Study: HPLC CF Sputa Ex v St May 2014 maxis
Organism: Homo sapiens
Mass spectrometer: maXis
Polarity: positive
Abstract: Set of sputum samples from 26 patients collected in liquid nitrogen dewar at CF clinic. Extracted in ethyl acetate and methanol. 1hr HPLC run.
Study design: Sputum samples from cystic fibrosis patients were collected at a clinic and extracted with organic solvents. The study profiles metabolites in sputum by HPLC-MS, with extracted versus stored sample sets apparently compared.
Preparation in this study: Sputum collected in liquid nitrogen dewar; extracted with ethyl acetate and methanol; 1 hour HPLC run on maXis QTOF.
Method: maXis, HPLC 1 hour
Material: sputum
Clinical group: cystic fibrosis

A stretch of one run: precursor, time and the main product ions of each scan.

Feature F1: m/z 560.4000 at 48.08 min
147.1133 = 11
163.1139 = 19
179.0719 = 19
190.1239 = 26
197.0833 = 19
208.1346 = 32
209.1110 = 10
209.1349 = 11
213.0804 = 15
218.1210 = 15
226.9487 = 24
234.1142 = 14
236.1304 = 100
237.1345 = 23
254.1391 = 19
255.1396 = 10
274.1150 = 11
276.1237 = 13
277.1367 = 12
305.1748 = 23
306.1760 = 12
336.1359 = 11
388.2473 = 61
389.2485 = 18
446.2540 = 15
447.2599 = 11
448.2691 = 58
449.2740 = 25
500.3738 = 72
501.3813 = 40
502.3759 = 10
557.4266 = 14
557.4925 = 18
558.3712 = 12
558.4526 = 10
558.4877 = 17

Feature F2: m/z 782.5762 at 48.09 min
57.9445 = 2
122.0973 = 3
123.0924 = 2
125.1103 = 3
146.9825 = 100
147.9896 = 5
164.9880 = 3
184.0748 = 63
185.0758 = 4
226.9504 = 8
233.1198 = 2
239.2356 = 6
242.9300 = 3
247.2484 = 3
307.2265 = 2
387.2954 = 2
415.2162 = 2
467.2615 = 2
468.2513 = 2
509.4929 = 2
527.3231 = 2
528.4608 = 2
577.5182 = 12
578.5291 = 8
579.5311 = 2
597.4897 = 8
597.7246 = 2
598.4797 = 2
599.4983 = 23
600.5071 = 6
601.5137 = 5
626.5347 = 2
653.4775 = 2
711.3631 = 3
723.4907 = 6
724.4970 = 3

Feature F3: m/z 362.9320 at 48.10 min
123.0415 = 23
125.0368 = 25
132.0838 = 22
135.0922 = 22
158.9663 = 100
159.0062 = 21
163.0813 = 22
163.9076 = 21
166.0863 = 22
185.1194 = 21
190.9762 = 22
192.0025 = 19
195.1035 = 19
195.8207 = 18
223.8629 = 21
226.9077 = 19
226.9504 = 61
240.2965 = 29
245.1228 = 18
246.0794 = 21
259.1623 = 21
275.1374 = 21
277.0272 = 19
283.1903 = 27
284.3023 = 27
294.1526 = 30
302.1798 = 25
303.2158 = 31
307.1463 = 20
309.1258 = 26
316.1604 = 18
319.1906 = 22
343.1852 = 27
359.2085 = 33
361.2272 = 76
361.2734 = 20

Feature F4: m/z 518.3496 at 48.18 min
151.0738 = 43
156.1379 = 38
158.9680 = 35
165.0854 = 46
171.0996 = 43
176.9991 = 40
194.0879 = 37
206.1708 = 43
226.9470 = 39
242.9310 = 37
242.9727 = 50
251.1285 = 41
253.1692 = 48
263.1300 = 42
265.1336 = 46
270.9771 = 40
271.1506 = 38
280.1562 = 43
292.1637 = 42
294.9368 = 36
307.1143 = 43
329.2430 = 37
333.2964 = 42
381.2962 = 59
405.4440 = 54
451.2888 = 39
452.2163 = 37
453.5013 = 39
473.2949 = 68
488.8448 = 39
515.3666 = 48
515.4337 = 100
516.3214 = 54
516.3755 = 52
516.4373 = 65
516.4688 = 95

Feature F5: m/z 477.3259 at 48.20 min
58.9936 = 12
74.0164 = 11
101.0879 = 10
110.8762 = 11
130.1598 = 11
135.0066 = 10
151.1034 = 10
153.0546 = 100
153.0946 = 10
154.0542 = 11
158.9610 = 12
172.1132 = 19
183.0635 = 12
191.1877 = 10
210.1935 = 12
269.0726 = 12
273.0732 = 12
275.3187 = 12
277.1915 = 10
341.2061 = 14
365.1935 = 65
366.2007 = 27
368.1140 = 12
405.2460 = 11
405.3206 = 10
411.2427 = 12
413.3583 = 10
415.3456 = 20
429.2874 = 11
462.4081 = 10
473.3691 = 13
473.4025 = 27
474.3160 = 16
474.3902 = 14
475.2970 = 19
475.3512 = 13

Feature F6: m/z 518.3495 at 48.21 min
137.0544 = 10
158.9666 = 14
174.9455 = 13
193.0867 = 10
226.9565 = 11
244.9390 = 10
245.1195 = 10
258.1292 = 12
265.1470 = 10
266.8820 = 12
305.2067 = 17
305.2673 = 10
321.1009 = 11
335.1909 = 10
361.2903 = 14
381.2927 = 11
385.1858 = 14
403.3494 = 10
409.2049 = 17
417.2728 = 10
431.3704 = 15
459.3815 = 13
478.0420 = 11
482.4605 = 10
484.3666 = 11
515.2748 = 12
515.3665 = 19
515.4066 = 50
515.4183 = 25
515.4374 = 36
516.4489 = 25
516.5117 = 11
518.3469 = 100

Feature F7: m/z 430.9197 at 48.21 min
146.9816 = 10
156.0711 = 12
158.9667 = 100
159.9754 = 14
162.0595 = 11
177.9398 = 12
198.9971 = 11
215.1087 = 11
226.9526 = 75
237.1076 = 10
250.1289 = 11
255.1191 = 11
259.1528 = 12
261.1184 = 11
264.1248 = 10
273.1553 = 10
275.0845 = 11
277.1826 = 10
290.2911 = 11
291.2235 = 12
301.2333 = 12
319.1762 = 12
321.1406 = 11
334.0742 = 11
359.2033 = 11
361.3016 = 13
373.2559 = 12
385.2123 = 12
392.1784 = 11
401.1441 = 11
405.8531 = 11
415.2849 = 11
427.2777 = 16
429.2637 = 24
429.3175 = 15
429.3412 = 16

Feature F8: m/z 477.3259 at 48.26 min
80.0682 = 6
99.1244 = 6
125.0570 = 7
128.1503 = 7
135.0014 = 10
153.0565 = 81
154.0558 = 15
171.0666 = 8
172.1157 = 19
193.0526 = 26
195.0510 = 6
197.0835 = 7
203.1875 = 6
235.0903 = 6
253.0676 = 29
263.1614 = 9
267.1241 = 6
275.1312 = 6
305.1739 = 13
309.1608 = 6
310.3051 = 8
365.0463 = 6
365.1949 = 85
366.1991 = 18
367.1967 = 12
411.2274 = 6
417.2938 = 15
418.3061 = 6
473.3564 = 9
473.4013 = 6
474.4054 = 12
474.4414 = 7
475.3155 = 9
475.3513 = 12
475.3941 = 10
477.3205 = 100

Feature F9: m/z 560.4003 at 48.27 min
121.1018 = 12
151.0741 = 12
159.9732 = 8
161.0641 = 10
179.0724 = 43
190.1232 = 13
191.1441 = 10
197.0820 = 85
198.0874 = 12
206.1205 = 11
208.1372 = 11
216.1013 = 26
217.1051 = 11
234.1161 = 8
236.1291 = 68
236.1608 = 10
237.1336 = 28
239.0932 = 13
276.1253 = 18
279.0822 = 10
336.1450 = 14
388.2443 = 39
389.2497 = 9
391.2096 = 12
448.2659 = 69
449.2801 = 10
450.2782 = 8
452.2423 = 10
500.3695 = 41
500.4197 = 15
501.3723 = 17
557.4030 = 10
557.4796 = 20
558.4409 = 9
558.4918 = 12
560.3931 = 100

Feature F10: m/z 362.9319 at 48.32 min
125.0856 = 6
137.0530 = 7
151.0446 = 4
158.9657 = 100
159.9670 = 4
160.9687 = 4
190.9787 = 4
191.0611 = 4
194.0881 = 5
207.1315 = 4
221.9686 = 5
223.9400 = 4
226.9513 = 25
227.9690 = 4
249.1423 = 4
261.1151 = 4
275.1767 = 4
278.8833 = 4
295.1865 = 4
299.1936 = 5
303.1506 = 4
303.1966 = 4
307.1382 = 4
320.2391 = 4
359.1497 = 4
359.2162 = 5
359.2448 = 7
359.7611 = 4
360.2205 = 4
360.2514 = 6
361.2180 = 18
361.2740 = 13
361.3170 = 4
361.3931 = 4

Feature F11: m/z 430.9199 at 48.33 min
75.9257 = 3
80.0484 = 2
94.0997 = 3
127.0570 = 2
158.8481 = 2
158.9645 = 31
159.9697 = 3
217.0459 = 3
223.1046 = 3
226.9524 = 100
228.9582 = 6
235.0971 = 3
240.1453 = 2
249.1455 = 3
261.1452 = 3
294.9508 = 3
312.2935 = 2
313.1269 = 3
319.1227 = 3
326.2796 = 2
331.1548 = 2
354.6539 = 3
361.2146 = 3
364.3049 = 3
365.1783 = 3
371.2219 = 3
373.0862 = 2
393.8614 = 3
409.2892 = 2
427.2051 = 3
427.2421 = 3
429.2253 = 5
429.2486 = 3
429.3123 = 9
429.3708 = 2

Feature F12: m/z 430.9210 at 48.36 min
158.0320 = 11
158.9644 = 100
159.9721 = 12
163.0353 = 12
177.0654 = 11
181.0487 = 12
215.0613 = 14
224.0976 = 11
226.9514 = 42
235.0908 = 12
249.1139 = 13
252.7582 = 12
261.1181 = 12
261.1470 = 11
263.2011 = 12
266.1092 = 10
280.1198 = 13
283.2166 = 13
326.3345 = 11
329.1314 = 11
332.2120 = 11
338.7054 = 11
357.0731 = 12
359.1614 = 12
359.2594 = 11
361.1652 = 18
361.2143 = 13
370.2224 = 12
373.3087 = 19
375.2975 = 11
387.9563 = 11
398.3806 = 14
427.3126 = 11
427.4638 = 10
429.3141 = 18
429.3470 = 13
